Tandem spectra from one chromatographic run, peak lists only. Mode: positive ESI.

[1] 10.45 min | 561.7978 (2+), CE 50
143.117 (19)
187.109 (13)
191.413 (9)
228.394 (10)
228.425 (100)
341.363 (9)
528.966 (9)

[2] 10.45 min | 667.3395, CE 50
127.086 (100)
133.904 (55)
153.102 (75)
155.082 (88)

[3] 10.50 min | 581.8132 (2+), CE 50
127.087 (7)
143.082 (8)
171.078 (9)
183.150 (9)
228.418 (100)
612.310 (21)

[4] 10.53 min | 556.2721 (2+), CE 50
123.222 (19)
127.087 (50)
130.050 (32)
147.077 (55)
155.081 (31)
228.406 (89)
228.442 (32)
228.464 (27)
244.130 (100)
301.149 (24)
398.204 (83)

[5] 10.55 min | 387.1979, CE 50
70.065 (100)
96.081 (31)
304.927 (17)
387.200 (38)

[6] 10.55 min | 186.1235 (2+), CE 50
70.065 (100)
72.081 (18)
116.070 (6)
140.143 (5)
175.119 (14)
228.421 (10)
274.189 (9)

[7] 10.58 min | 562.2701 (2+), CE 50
134.045 (35)
173.130 (38)
197.130 (33)
203.065 (32)
215.138 (16)
228.424 (92)
249.072 (100)
323.470 (14)
348.142 (22)
720.620 (18)
737.641 (17)

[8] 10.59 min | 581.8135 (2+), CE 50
143.081 (34)
155.081 (13)
171.077 (25)
183.148 (30)
228.417 (100)
555.285 (24)
612.311 (53)

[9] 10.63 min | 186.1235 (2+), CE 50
60.056 (5)
70.065 (100)
72.081 (18)
116.070 (4)
158.093 (5)
175.119 (13)
274.187 (9)

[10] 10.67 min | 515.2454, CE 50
69.053 (10)
70.065 (100)
127.087 (28)
164.055 (12)

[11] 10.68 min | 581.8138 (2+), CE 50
143.117 (29)
228.401 (100)
228.433 (98)
612.298 (29)

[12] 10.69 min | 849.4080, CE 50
127.087 (64)
130.926 (47)
143.082 (52)
155.081 (45)
171.076 (56)
187.108 (63)
198.132 (42)
268.133 (45)
319.326 (39)
454.229 (100)
579.039 (39)
637.669 (44)
721.350 (91)
788.511 (41)

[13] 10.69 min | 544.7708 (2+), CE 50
120.081 (64)
129.101 (66)
140.547 (53)
200.033 (43)
228.419 (100)
279.007 (48)
283.633 (54)
440.262 (60)
742.173 (54)
1045.111 (67)

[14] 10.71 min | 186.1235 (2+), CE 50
60.056 (5)
70.065 (100)
72.081 (18)
116.071 (5)
175.119 (13)
274.187 (10)

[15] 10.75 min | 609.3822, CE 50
70.065 (38)
228.425 (100)
500.216 (16)
592.839 (19)

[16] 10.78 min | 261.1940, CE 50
84.081 (100)
85.084 (62)
244.174 (5)

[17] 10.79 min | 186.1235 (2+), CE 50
60.056 (5)
70.065 (100)
72.081 (18)
116.071 (5)
175.119 (12)
228.418 (8)
274.187 (10)

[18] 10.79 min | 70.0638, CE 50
43.054 (1)
68.049 (1)
70.065 (100)

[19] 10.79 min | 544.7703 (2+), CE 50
143.081 (17)
180.412 (15)
228.375 (24)
228.425 (100)
290.767 (17)

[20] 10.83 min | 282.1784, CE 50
52.006 (38)
160.164 (41)
169.094 (66)
196.918 (42)
282.181 (100)

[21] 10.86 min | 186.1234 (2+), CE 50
60.055 (5)
70.065 (100)
72.081 (19)
116.070 (5)
175.119 (12)
274.187 (10)

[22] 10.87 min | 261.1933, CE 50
84.081 (100)
85.084 (62)
129.102 (4)
244.173 (5)

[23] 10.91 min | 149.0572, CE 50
56.049 (4)
57.053 (7)
84.044 (31)
85.048 (100)
102.055 (5)
103.058 (17)
131.053 (12)

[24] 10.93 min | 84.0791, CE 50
41.038 (27)
56.049 (100)
84.080 (6)

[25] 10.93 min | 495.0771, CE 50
61.676 (11)
70.065 (14)
76.967 (10)
197.388 (11)
228.417 (100)
389.652 (12)

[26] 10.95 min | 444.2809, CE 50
70.065 (82)
84.081 (100)
121.951 (24)
439.913 (25)

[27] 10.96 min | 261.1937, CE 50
56.049 (4)
84.081 (100)
85.084 (63)
129.102 (5)
244.173 (4)

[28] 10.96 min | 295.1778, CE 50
56.049 (4)
84.081 (100)
85.084 (43)
129.102 (4)

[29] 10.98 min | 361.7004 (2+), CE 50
84.044 (10)
84.081 (100)
86.096 (13)
108.509 (7)
127.086 (8)
129.102 (89)
130.086 (12)
141.103 (7)
187.144 (13)
193.584 (7)
228.417 (98)
230.150 (7)
309.739 (6)
625.337 (7)

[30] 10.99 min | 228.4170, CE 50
70.065 (100)
72.081 (12)
84.081 (7)
211.144 (11)

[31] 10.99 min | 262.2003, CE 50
84.081 (100)
85.084 (49)
86.087 (12)

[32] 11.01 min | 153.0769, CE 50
59.059 (18)
88.058 (100)
106.069 (17)

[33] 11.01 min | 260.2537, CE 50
84.081 (100)
129.102 (4)

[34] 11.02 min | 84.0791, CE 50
41.038 (24)
56.049 (100)
84.081 (32)

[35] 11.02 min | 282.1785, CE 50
58.065 (37)
151.084 (83)
169.095 (93)
170.949 (32)
282.181 (100)

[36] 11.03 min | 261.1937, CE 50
84.081 (100)
85.084 (63)
86.096 (5)
129.102 (5)
130.106 (4)
244.173 (5)

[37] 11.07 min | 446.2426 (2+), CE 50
104.053 (25)
127.087 (45)
129.102 (42)
130.086 (22)
141.102 (29)
143.081 (21)
147.113 (33)
155.082 (22)
171.077 (18)
228.401 (94)
228.433 (100)
244.165 (67)
554.306 (35)
625.341 (41)

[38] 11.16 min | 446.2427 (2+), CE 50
104.053 (26)
127.087 (56)
129.102 (47)
130.086 (33)
141.102 (27)
143.082 (38)
147.113 (42)
155.081 (23)
171.076 (25)
228.427 (80)
244.165 (100)
497.281 (24)
554.305 (57)
625.342 (39)

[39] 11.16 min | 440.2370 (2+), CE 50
99.256 (19)
106.064 (18)
110.071 (64)
127.087 (78)
155.081 (28)
156.077 (63)
228.418 (100)
494.342 (19)
725.392 (46)

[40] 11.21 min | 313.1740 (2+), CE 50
66.888 (5)
70.065 (51)
86.096 (11)
95.143 (6)
228.411 (100)
228.465 (5)
398.680 (8)
400.230 (7)

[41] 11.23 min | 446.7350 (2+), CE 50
127.087 (24)
129.103 (33)
141.102 (15)
143.082 (14)
147.113 (18)
155.081 (19)
169.097 (13)
228.423 (100)
244.166 (43)
459.717 (14)
497.281 (13)
554.305 (28)
625.345 (18)
880.078 (12)

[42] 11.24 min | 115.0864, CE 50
70.065 (100)
115.087 (10)

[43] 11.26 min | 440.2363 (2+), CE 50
127.086 (16)
228.409 (100)
228.439 (17)
725.392 (10)

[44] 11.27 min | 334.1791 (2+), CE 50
86.060 (100)
127.087 (25)
143.082 (27)
166.689 (13)
178.910 (12)
228.406 (32)
228.436 (20)
249.417 (12)
406.969 (14)
481.386 (12)
497.272 (14)

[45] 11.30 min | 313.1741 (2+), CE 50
70.065 (100)
116.071 (4)
127.086 (12)
141.102 (5)
155.082 (5)
228.422 (12)
249.145 (5)
255.146 (5)
329.194 (8)
400.228 (21)

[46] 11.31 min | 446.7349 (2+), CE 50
95.150 (10)
127.086 (32)
141.103 (17)
143.066 (11)
143.081 (22)
155.081 (14)
171.077 (15)
228.418 (100)
554.307 (23)
625.344 (19)

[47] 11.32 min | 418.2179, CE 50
70.065 (88)
84.081 (100)
86.097 (55)
196.080 (37)

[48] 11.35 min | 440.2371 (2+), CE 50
98.449 (16)
127.086 (98)
140.367 (15)
144.722 (14)
155.082 (26)
195.679 (18)
228.423 (100)
725.393 (85)

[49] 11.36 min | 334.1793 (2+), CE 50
72.081 (9)
84.081 (9)
86.060 (100)
117.190 (7)
127.087 (16)
141.100 (9)
143.081 (17)
166.848 (7)
228.417 (63)
234.670 (8)
255.145 (9)
400.230 (20)
535.110 (7)
554.305 (21)

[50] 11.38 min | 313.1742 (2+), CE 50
70.065 (100)
95.157 (9)
110.071 (13)
130.188 (8)
224.890 (9)
228.424 (51)
400.232 (9)
501.048 (9)
524.611 (9)

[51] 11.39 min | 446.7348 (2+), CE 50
97.454 (5)
115.087 (7)
127.087 (9)
141.103 (8)
228.422 (100)
554.304 (14)
625.341 (9)
722.394 (9)

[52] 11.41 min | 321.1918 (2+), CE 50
70.065 (100)
80.465 (12)
84.081 (96)
110.071 (52)
146.694 (11)
228.426 (98)
263.143 (12)
328.777 (11)

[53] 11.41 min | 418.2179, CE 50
70.065 (100)
78.078 (24)
84.081 (98)
86.096 (33)

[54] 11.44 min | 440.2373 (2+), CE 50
94.588 (10)
97.349 (11)
101.334 (10)
127.086 (62)
131.210 (10)
136.076 (23)
155.081 (10)
171.076 (18)
228.401 (81)
228.433 (100)
525.909 (12)
612.346 (12)
679.594 (11)
725.393 (45)

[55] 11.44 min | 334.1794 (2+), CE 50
72.081 (13)
86.060 (31)
92.800 (10)
111.158 (12)
126.998 (10)
228.417 (100)
230.497 (10)
381.584 (13)
420.925 (13)
473.544 (12)
611.843 (13)

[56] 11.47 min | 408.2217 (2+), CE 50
86.060 (37)
226.713 (12)
228.418 (100)
427.278 (15)

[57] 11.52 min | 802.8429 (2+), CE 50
165.102 (20)
171.077 (26)
191.449 (16)
228.418 (100)
271.074 (13)
542.721 (19)
1436.609 (17)

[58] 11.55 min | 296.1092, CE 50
84.081 (100)
228.412 (32)
257.778 (4)

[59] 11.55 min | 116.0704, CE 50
70.065 (100)
116.070 (21)

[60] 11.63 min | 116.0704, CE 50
70.065 (100)
116.070 (20)

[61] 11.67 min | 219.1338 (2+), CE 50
56.049 (32)
60.044 (76)
64.656 (17)
72.081 (47)
74.060 (100)
78.388 (16)
84.045 (21)
84.080 (18)
86.096 (58)
228.320 (16)
228.421 (60)
307.363 (21)

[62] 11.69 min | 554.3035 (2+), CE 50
115.854 (21)
127.087 (59)
127.131 (18)
132.060 (21)
141.769 (20)
228.400 (59)
228.431 (100)
554.305 (78)
765.415 (25)

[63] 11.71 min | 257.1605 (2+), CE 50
70.065 (96)
84.081 (82)
86.096 (25)
98.060 (16)
98.096 (100)
126.054 (12)
129.102 (16)
139.086 (23)
167.082 (11)
175.120 (15)
209.093 (12)
228.402 (30)
228.434 (26)
288.204 (15)

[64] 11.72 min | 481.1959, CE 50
56.049 (56)
70.065 (100)
72.081 (53)
166.054 (68)
173.128 (58)
183.942 (46)
235.830 (43)

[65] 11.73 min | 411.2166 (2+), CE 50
86.060 (22)
99.405 (10)
127.087 (100)
127.098 (13)
155.082 (31)
169.765 (9)
171.076 (20)
228.425 (96)
238.607 (11)
392.336 (10)
562.343 (11)
667.352 (64)

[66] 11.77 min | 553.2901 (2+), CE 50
129.102 (44)
157.096 (16)
223.723 (15)
228.399 (55)
228.431 (100)
241.237 (16)
489.627 (16)
634.842 (17)
667.352 (29)
764.406 (30)
794.500 (18)
810.036 (16)
821.423 (46)

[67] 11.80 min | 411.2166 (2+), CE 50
86.060 (24)
127.086 (100)
143.081 (12)
155.082 (27)
171.077 (14)
228.427 (11)
255.144 (6)
383.202 (5)
497.282 (7)
497.767 (5)
554.304 (6)
650.323 (5)
667.352 (67)
668.349 (11)

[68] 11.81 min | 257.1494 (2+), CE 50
70.065 (47)
73.362 (6)
84.081 (29)
98.060 (19)
98.096 (100)
112.087 (19)
120.048 (6)
126.055 (9)
228.405 (33)
228.437 (12)
250.410 (7)
479.477 (8)

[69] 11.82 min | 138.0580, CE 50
40.963 (29)
65.906 (31)
76.030 (67)
83.060 (57)
91.049 (32)
110.072 (100)
138.055 (39)

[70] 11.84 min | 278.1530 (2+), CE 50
84.081 (100)
129.102 (5)
228.404 (7)

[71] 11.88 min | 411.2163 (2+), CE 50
86.060 (17)
127.086 (100)
140.082 (6)
143.082 (11)
155.082 (23)
171.077 (11)
228.408 (20)
255.146 (6)
411.222 (31)
497.286 (7)
554.303 (12)
650.330 (7)
667.352 (77)
668.352 (7)

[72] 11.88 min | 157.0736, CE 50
83.061 (6)
84.064 (11)
94.048 (9)
96.064 (8)
110.071 (25)
111.075 (100)

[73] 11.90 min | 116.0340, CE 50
70.065 (100)

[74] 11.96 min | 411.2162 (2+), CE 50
86.060 (18)
127.087 (100)
141.104 (6)
143.081 (9)
155.081 (26)
158.093 (6)
171.077 (20)
228.423 (13)
255.145 (9)
497.284 (8)
554.301 (11)
650.326 (7)
667.352 (79)
668.357 (14)

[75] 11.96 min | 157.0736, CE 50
83.061 (8)
84.063 (13)
94.048 (10)
96.064 (8)
110.071 (23)
111.075 (100)

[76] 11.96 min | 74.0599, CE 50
56.049 (100)
57.033 (55)
74.060 (96)

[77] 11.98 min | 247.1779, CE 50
56.049 (5)
84.081 (100)
85.084 (70)
230.158 (5)

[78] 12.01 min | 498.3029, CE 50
70.065 (16)
98.904 (9)
223.290 (8)
228.398 (39)
228.429 (100)

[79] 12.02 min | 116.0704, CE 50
70.065 (100)
116.070 (20)

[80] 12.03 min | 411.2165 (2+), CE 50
86.060 (21)
108.470 (9)
127.087 (100)
143.081 (8)
155.082 (26)
171.076 (15)
187.722 (8)
228.429 (14)
295.539 (8)
400.376 (9)
554.409 (9)
610.672 (10)
667.351 (68)
668.362 (8)

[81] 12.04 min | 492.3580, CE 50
54.444 (46)
72.080 (60)
84.044 (50)
109.234 (48)
189.957 (41)
228.384 (87)
228.398 (100)
228.436 (98)
228.451 (71)

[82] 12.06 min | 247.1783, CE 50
56.049 (4)
84.081 (100)
85.084 (71)
130.106 (4)
230.158 (6)

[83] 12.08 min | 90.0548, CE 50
44.049 (100)

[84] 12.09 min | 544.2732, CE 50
66.686 (17)
70.065 (55)
77.671 (16)
88.587 (17)
228.417 (100)
234.215 (18)

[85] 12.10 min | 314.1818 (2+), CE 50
70.065 (31)
75.893 (16)
77.000 (14)
77.558 (15)
84.081 (40)
111.092 (17)
129.358 (21)
228.402 (100)
228.435 (74)
402.247 (31)
512.528 (18)

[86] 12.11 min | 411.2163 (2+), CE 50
104.853 (31)
127.087 (100)
191.357 (25)
228.430 (82)
253.069 (29)
265.744 (27)
471.625 (27)
633.083 (27)
667.352 (31)

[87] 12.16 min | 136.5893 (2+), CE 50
60.056 (7)
70.065 (100)
91.054 (14)
97.832 (4)
105.413 (4)
116.071 (8)
119.049 (6)
130.097 (6)
142.956 (4)
175.120 (16)
228.424 (15)

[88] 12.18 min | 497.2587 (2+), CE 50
104.581 (9)
129.101 (10)
155.083 (11)
157.695 (9)
171.076 (10)
228.399 (62)
228.432 (100)
237.433 (10)
265.588 (9)
332.415 (13)
621.339 (10)
798.816 (11)

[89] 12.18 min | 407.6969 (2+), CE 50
94.684 (34)
228.380 (36)
228.426 (100)
228.446 (44)
501.341 (27)
540.397 (28)
570.294 (33)

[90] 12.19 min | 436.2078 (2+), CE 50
112.088 (20)
115.087 (18)
118.619 (14)
127.086 (97)
211.843 (14)
228.404 (100)
228.437 (55)
248.710 (17)
255.147 (18)
270.396 (17)
274.188 (33)
570.300 (39)
571.300 (29)
654.321 (21)

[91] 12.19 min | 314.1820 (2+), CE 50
70.065 (100)
72.081 (43)
84.081 (74)
86.097 (76)
139.086 (67)
167.083 (69)
169.592 (47)
202.590 (39)
205.056 (39)
213.137 (38)
228.409 (58)
402.251 (70)
416.869 (45)

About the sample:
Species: Escherichia coli
Instrument: Thermo Orbitrap Exploris 240
Strain: clinical isolate
Material: culture supernatant
Time: 0 h
Dose: 4x MIC
Dataset: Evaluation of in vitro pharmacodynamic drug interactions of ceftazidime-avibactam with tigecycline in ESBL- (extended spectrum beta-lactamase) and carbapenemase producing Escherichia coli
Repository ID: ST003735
